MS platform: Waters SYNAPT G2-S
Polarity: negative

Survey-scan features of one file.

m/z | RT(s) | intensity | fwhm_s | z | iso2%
313.237 | 716 | 4.8e2 | 9 | - | -
332.841 | 716 | 2.9e2 | 17 | - | -
467.410 | 716 | 2.2e2 | 18 | - | -
238.011 | 716 | 2.0e2 | 11 | - | -
117.161 | 716 | 2.0e2 | 18 | - | -
273.886 | 716 | 1.9e2 | 8 | - | -
343.872 | 716 | 1.8e2 | 11 | - | -
253.214 | 716 | 1.5e2 | 16 | - | -
485.340 | 716 | 1.0e2 | 11 | - | -
695.543 | 716 | 9.6e1 | 8 | - | -
511.286 | 717 | 2.3e2 | 10 | - | -
433.191 | 717 | 1.8e2 | 17 | - | -
275.888 | 717 | 1.7e2 | 13 | - | -
875.703 | 717 | 1.6e2 | 16 | - | -
97.934 | 718 | 5.0e2 | 7 | - | -
315.179 | 718 | 3.0e2 | 11 | - | -
377.273 | 718 | 2.5e2 | 6 | - | -
138.891 | 718 | 2.0e2 | 10 | - | -
201.039 | 718 | 1.6e2 | 12 | - | -
692.529 | 718 | 1.3e2 | 10 | - | -
143.930 | 718 | 1.2e2 | 9 | - | -
299.259 | 719 | 6.8e2 | 6 | - | -
313.191 | 719 | 5.0e2 | 4 | - | -
395.150 | 719 | 4.6e2 | 7 | - | -
166.063 | 719 | 4.3e2 | 9 | - | -
391.207 | 719 | 3.4e2 | 5 | - | -
237.917 | 719 | 2.4e2 | 13 | - | -
365.058 | 719 | 1.6e2 | 12 | - | -
134.036 | 719 | 1.1e2 | 14 | - | -
285.115 | 719 | 1.1e2 | 10 | - | -
208.073 | 720 | 4.0e2 | 12 | - | -
340.206 | 720 | 2.3e2 | 17 | - | -
315.186 | 720 | 2.3e2 | 9 | - | -
405.066 | 720 | 2.2e2 | 29 | - | -
499.358 | 721 | 4.4e2 | 9 | - | -
339.761 | 721 | 4.1e2 | 13 | - | -
459.194 | 721 | 3.9e2 | 9 | - | -
174.887 | 721 | 3.7e2 | 58 | - | -
409.260 | 721 | 2.4e2 | 6 | - | -
335.227 | 721 | 2.1e2 | 5 | - | -
316.780 | 721 | 1.7e2 | 22 | - | -
627.409 | 722 | 2.3e2 | 14 | - | -
311.163 | 722 | 1.9e2 | 6 | - | -
191.919 | 722 | 1.5e2 | 8 | - | -
287.032 | 722 | 1.2e2 | 14 | - | -
499.362 | 723 | 3.7e2 | 9 | - | -
98.939 | 723 | 2.6e2 | 16 | - | -
400.828 | 723 | 1.8e2 | 26 | - | -
254.825 | 723 | 1.7e2 | 11 | - | -
569.366 | 723 | 1.6e2 | 9 | - | -
240.834 | 723 | 1.3e2 | 11 | - | -
349.237 | 724 | 3.2e2 | 11 | - | -
167.033 | 724 | 2.9e2 | 15 | - | -
518.670 | 724 | 2.3e2 | 15 | - | -
170.945 | 724 | 1.6e2 | 8 | - | -
411.348 | 725 | 2.5e2 | 7 | - | -
400.733 | 725 | 2.3e2 | 21 | - | -
238.008 | 725 | 2.0e2 | 6 | - | -
269.213 | 725 | 1.4e2 | 20 | - | -
307.823 | 725 | 1.3e2 | 10 | - | -
207.068 | 725 | 1.1e2 | 7 | - | -
239.837 | 727 | 3.6e2 | 9 | - | -
186.113 | 727 | 2.8e2 | 10 | - | -
397.332 | 727 | 2.2e2 | 16 | - | -
215.860 | 727 | 2.1e2 | 10 | - | -
162.934 | 727 | 1.2e2 | 11 | - | -
342.872 | 728 | 6.6e2 | 46 | - | -
500.662 | 728 | 3.2e2 | 7 | - | -
641.427 | 728 | 2.0e2 | 8 | - | -
233.156 | 728 | 1.7e2 | 12 | - | -
208.014 | 729 | 2.4e2 | 62 | - | -
327.253 | 729 | 2.2e2 | 10 | - | -
282.028 | 729 | 2.2e2 | 25 | - | -
221.084 | 729 | 1.6e2 | 32 | - | -
909.668 | 729 | 1.6e2 | 8 | - | -
759.613 | 729 | 1.2e2 | 18 | - | -
919.697 | 730 | 3.3e2 | 10 | - | -
172.958 | 730 | 2.8e2 | 11 | - | -
148.051 | 730 | 2.3e2 | 6 | - | -
352.860 | 730 | 1.6e2 | 10 | - | -
146.984 | 730 | 1.3e2 | 6 | - | -
104.955 | 730 | 1.1e2 | 7 | - | -
165.042 | 731 | 2.0e2 | 19 | - | -
338.207 | 731 | 2.0e2 | 31 | - | -
174.953 | 731 | 1.5e2 | 16 | - | -
97.934 | 732 | 4.5e2 | 8 | - | -
180.973 | 732 | 3.2e2 | 22 | - | -
306.917 | 732 | 3.0e2 | 28 | - | -
197.992 | 732 | 2.4e2 | 29 | - | -
176.884 | 732 | 1.7e2 | 15 | - | -
188.101 | 732 | 1.3e2 | 4 | - | -
171.067 | 732 | 1.2e2 | 10 | - | -
254.906 | 733 | 2.1e2 | 20 | - | -
161.914 | 733 | 2.0e2 | 12 | - | -
267.152 | 733 | 2.0e2 | 10 | - | -
216.989 | 733 | 9.9e1 | 10 | - | -
334.844 | 733 | 9.3e1 | 10 | - | -
132.900 | 734 | 4.3e2 | 15 | - | -
273.883 | 734 | 3.7e2 | 7 | - | -
300.807 | 734 | 3.1e2 | 26 | - | -
234.819 | 734 | 1.7e2 | 20 | - | -
397.225 | 734 | 1.4e2 | 19 | - | -
422.229 | 735 | 4.4e2 | 9 | - | -
514.303 | 735 | 4.2e2 | 8 | - | -
491.340 | 735 | 1.9e2 | 20 | - | -
138.911 | 735 | 1.7e2 | 31 | - | -
920.689 | 735 | 1.2e2 | 9 | - | -
137.892 | 736 | 3.7e2 | 13 | - | -
89.024 | 736 | 3.1e2 | 43 | - | -
224.840 | 736 | 2.5e2 | 9 | - | -
310.176 | 736 | 1.5e2 | 19 | - | -
215.132 | 736 | 1.4e2 | 8 | - | -
987.781 | 736 | 1.3e2 | 9 | - | -
921.709 | 736 | 1.0e2 | 12 | - | -
351.251 | 737 | 2.6e2 | 8 | - | -
655.435 | 737 | 2.4e2 | 11 | - | -
179.053 | 737 | 2.1e2 | 5 | - | -
333.130 | 737 | 2.1e2 | 8 | - | -
426.754 | 737 | 1.8e2 | 12 | - | -
256.824 | 737 | 1.8e2 | 20 | - | -
134.062 | 737 | 1.7e2 | 12 | - | -
215.858 | 737 | 1.4e2 | 11 | - | -
176.930 | 737 | 1.4e2 | 5 | - | -
252.134 | 737 | 1.3e2 | 10 | - | -
136.974 | 737 | 1.2e2 | 13 | - | -
154.947 | 739 | 5.5e2 | 17 | - | -
267.144 | 739 | 3.9e2 | 20 | - | -
909.674 | 739 | 3.6e2 | 8 | 1 | 47
337.029 | 739 | 2.8e2 | 27 | - | -
353.198 | 739 | 2.6e2 | 17 | - | -
178.903 | 739 | 2.5e2 | 19 | - | -
177.895 | 739 | 2.3e2 | 12 | - | -
335.225 | 739 | 1.7e2 | 5 | - | -
316.890 | 739 | 1.6e2 | 17 | - | -
111.081 | 739 | 1.4e2 | 11 | - | -
125.097 | 740 | 3.2e2 | 15 | - | -
242.177 | 740 | 2.6e2 | 17 | - | -
343.212 | 740 | 1.7e2 | 10 | - | -
191.919 | 740 | 1.6e2 | 35 | - | -
291.162 | 740 | 1.2e2 | 12 | - | -
253.144 | 740 | 1.2e2 | 10 | - | -
134.036 | 740 | 1.2e2 | 9 | - | -
415.320 | 741 | 3.8e2 | 6 | - | -
102.932 | 741 | 3.5e2 | 55 | - | -
365.062 | 741 | 2.1e2 | 5 | - | -
117.156 | 741 | 1.8e2 | 7 | - | -
295.187 | 741 | 1.8e2 | 17 | - | -
300.991 | 741 | 1.2e2 | 5 | - | -
83.931 | 742 | 1.8e2 | 31 | - | -
184.916 | 742 | 1.5e2 | 11 | - | -
199.097 | 742 | 1.5e2 | 9 | - | -
157.088 | 742 | 1.1e2 | 16 | - | -
251.051 | 743 | 4.6e2 | 8 | - | -
332.844 | 743 | 4.1e2 | 12 | - | -
308.196 | 743 | 2.2e2 | 7 | - | -
201.038 | 743 | 2.0e2 | 27 | - | -
334.842 | 743 | 1.6e2 | 12 | - | -
351.047 | 743 | 1.4e2 | 9 | - | -
228.902 | 743 | 1.2e2 | 11 | - | -
344.875 | 743 | 1.2e2 | 6 | - | -
224.028 | 743 | 1.0e2 | 9 | - | -
138.019 | 744 | 4.3e2 | 12 | - | -
410.860 | 744 | 3.3e2 | 25 | - | -
129.976 | 744 | 1.9e2 | 30 | - | -
669.454 | 745 | 4.5e2 | 4 | - | -
355.161 | 745 | 1.5e2 | 12 | - | -
691.438 | 746 | 2.9e2 | 4 | - | -
239.069 | 746 | 2.6e2 | 21 | - | -
439.378 | 746 | 2.0e2 | 9 | - | -
117.152 | 746 | 1.9e2 | 12 | - | -
173.082 | 747 | 4.3e2 | 32 | - | -
216.888 | 747 | 2.7e2 | 12 | - | -
391.002 | 747 | 1.8e2 | 21 | - | -
355.156 | 747 | 1.7e2 | 12 | - | -
433.333 | 748 | 2.9e2 | 11 | - | -
291.875 | 748 | 2.3e2 | 18 | - | -
267.152 | 748 | 1.7e2 | 8 | - | -
920.719 | 748 | 1.6e2 | 9 | - | -
432.192 | 748 | 1.5e2 | 9 | - | -
106.005 | 748 | 1.2e2 | 15 | - | -
165.979 | 749 | 6.0e2 | 69 | - | -
200.849 | 749 | 2.4e2 | 8 | - | -
202.860 | 749 | 2.4e2 | 9 | - | -
911.680 | 749 | 2.1e2 | 20 | - | -
411.348 | 749 | 2.0e2 | 8 | - | -
381.371 | 749 | 1.8e2 | 12 | - | -
92.928 | 749 | 1.6e2 | 9 | - | -
271.229 | 749 | 1.4e2 | 6 | - | -
124.051 | 751 | 1.8e2 | 8 | - | -
436.708 | 751 | 1.7e2 | 7 | - | -
365.236 | 751 | 1.6e2 | 13 | - | -
117.175 | 751 | 1.4e2 | 6 | - | -
134.061 | 751 | 1.4e2 | 11 | - | -
340.203 | 751 | 1.3e2 | 15 | - | -
269.212 | 751 | 9.1e1 | 7 | - | -
223.842 | 752 | 4.1e2 | 10 | - | -
238.931 | 752 | 3.4e2 | 32 | - | -
176.884 | 752 | 2.1e2 | 11 | - | -
467.409 | 752 | 1.9e2 | 10 | - | -
201.849 | 752 | 1.8e2 | 44 | - | -
